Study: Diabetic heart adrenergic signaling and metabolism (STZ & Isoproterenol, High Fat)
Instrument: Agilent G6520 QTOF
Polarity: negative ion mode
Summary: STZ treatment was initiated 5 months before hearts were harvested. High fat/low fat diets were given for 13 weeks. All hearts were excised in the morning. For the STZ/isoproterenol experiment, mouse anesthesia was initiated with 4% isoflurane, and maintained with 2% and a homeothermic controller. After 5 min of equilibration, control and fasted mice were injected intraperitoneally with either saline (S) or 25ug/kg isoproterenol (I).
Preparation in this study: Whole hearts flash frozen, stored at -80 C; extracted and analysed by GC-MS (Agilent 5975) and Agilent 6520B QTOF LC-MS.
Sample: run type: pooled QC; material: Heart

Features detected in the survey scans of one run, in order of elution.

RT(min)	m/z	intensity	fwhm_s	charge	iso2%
0.18	848.612	8.7e2	10	1	-
0.28	847.600	9.7e2	7	-	-
0.37	871.581	9.4e2	8	-	-
0.41	725.513	1.2e3	7	-	-
0.44	750.522	9.7e2	49	-	-
0.46	657.534	1.1e3	23	-	-
0.47	725.512	1.5e3	74	-	-
0.47	872.563	1.2e3	47	-	-
0.52	391.276	1.2e3	68	-	-
0.52	681.540	9.1e2	13	-	-
0.57	683.560	8.2e2	24	-	-
0.59	444.122	8.3e2	11	-	-
0.64	991.926	8.7e2	97	-	-
0.72	280.224	1.5e3	23	-	-
0.74	198.945	9.3e2	18	-	-
0.81	309.213	1.1e3	11	-	-
0.91	788.513	9.2e2	90	-	-
0.92	679.491	1.4e3	7	-	-
0.94	285.088	1.3e3	31	-	-
1.02	678.474	1.1e3	42	-	-
1.05	700.531	1.2e3	43	-	-
1.05	280.974	1.0e3	51	-	-
1.10	683.563	8.6e2	41	-	-
1.12	271.094	9.6e2	12	-	-
1.14	679.489	1.4e3	42	-	-
1.15	325.018	9.1e2	6	-	-
1.15	727.531	8.6e2	26	-	-
1.19	681.539	9.4e2	60	-	-
1.20	309.214	9.5e2	11	-	-
1.22	699.494	1.0e3	6	-	-
1.24	657.538	1.4e3	66	-	-
1.27	848.616	8.9e2	14	-	-
1.29	284.256	9.7e2	6	-	-
1.30	821.599	1.1e3	89	-	-
1.32	519.096	1.1e3	11	-	-
1.44	847.614	8.7e2	7	-	-
1.45	794.541	9.9e2	76	-	-
1.47	331.257	1.3e3	21	-	-
1.49	211.073	1.4e3	19	-	-
1.50	685.584	8.6e2	57	-	-
1.54	590.534	2.5e3	17	1	-
1.54	289.046	1.1e3	7	-	-
1.57	285.089	1.3e3	16	-	-
1.57	618.563	1.1e3	13	1	-
1.57	309.211	9.8e2	20	-	-
1.57	367.233	8.9e2	11	-	-
1.59	599.215	1.5e3	62	-	-
1.59	519.092	1.1e3	10	-	-
1.59	673.247	1.0e3	6	-	-
1.59	650.553	1.0e3	29	1	-
1.60	671.250	2.5e3	5	-	-
1.60	680.550	1.4e3	10	-	-
1.60	519.100	1.1e3	9	-	-
1.62	657.544	1.2e3	6	1	-
1.64	812.499	1.6e3	44	1	-
1.64	136.885	1.2e3	77	-	-
1.64	874.499	1.1e3	41	-	-
1.65	122.963	4.1e3	15	-	-
1.65	275.097	1.2e3	18	-	-
1.65	233.036	1.0e3	16	-	-
1.67	327.016	1.2e3	10	-	-
1.67	160.835	9.9e2	17	-	-
1.67	500.228	8.3e2	8	-	-
1.67	402.126	8.2e2	9	-	-
1.68	345.078	4.2e3	8	1	40
1.68	274.042	3.4e3	8	-	-
1.68	339.025	1.9e3	10	-	-
1.68	388.122	1.6e3	9	-	-
1.68	389.111	1.3e3	8	-	-
1.68	276.043	1.3e3	9	-	-
1.68	470.236	1.1e3	9	-	-
1.68	288.057	1.1e3	7	-	-
1.68	486.230	8.9e2	11	-	-
1.70	247.033	4.5e3	10	1	42
1.70	329.083	1.3e3	8	-	-
1.70	331.094	1.2e3	11	-	-
1.70	472.231	9.0e2	16	-	-
1.70	246.888	8.8e2	8	-	-
1.70	316.054	8.4e2	7	-	-
1.72	325.014	3.3e3	9	-	-
1.72	232.916	3.3e3	12	-	-
1.72	286.900	1.5e3	10	-	-
1.72	487.262	1.4e3	11	-	-
1.72	180.923	1.1e3	12	-	-
1.72	138.935	1.0e3	16	-	-
1.72	390.118	9.7e2	9	-	-
1.72	502.237	8.8e2	6	-	-
1.73	274.045	2.8e3	10	-	-
1.73	489.256	1.1e3	10	-	-
1.73	180.921	1.0e3	10	-	-
1.73	389.117	9.6e2	9	-	-
1.73	208.927	9.2e2	13	-	-
1.73	432.246	8.7e2	8	-	-
1.75	141.011	3.3e3	14	-	-
1.75	188.932	2.3e3	14	-	-
1.75	204.905	1.2e3	12	-	-
1.75	228.922	1.1e3	11	-	-
1.77	357.095	1.2e3	10	-	-
1.78	197.801	2.0e3	12	-	-
1.78	195.801	1.7e3	9	-	-
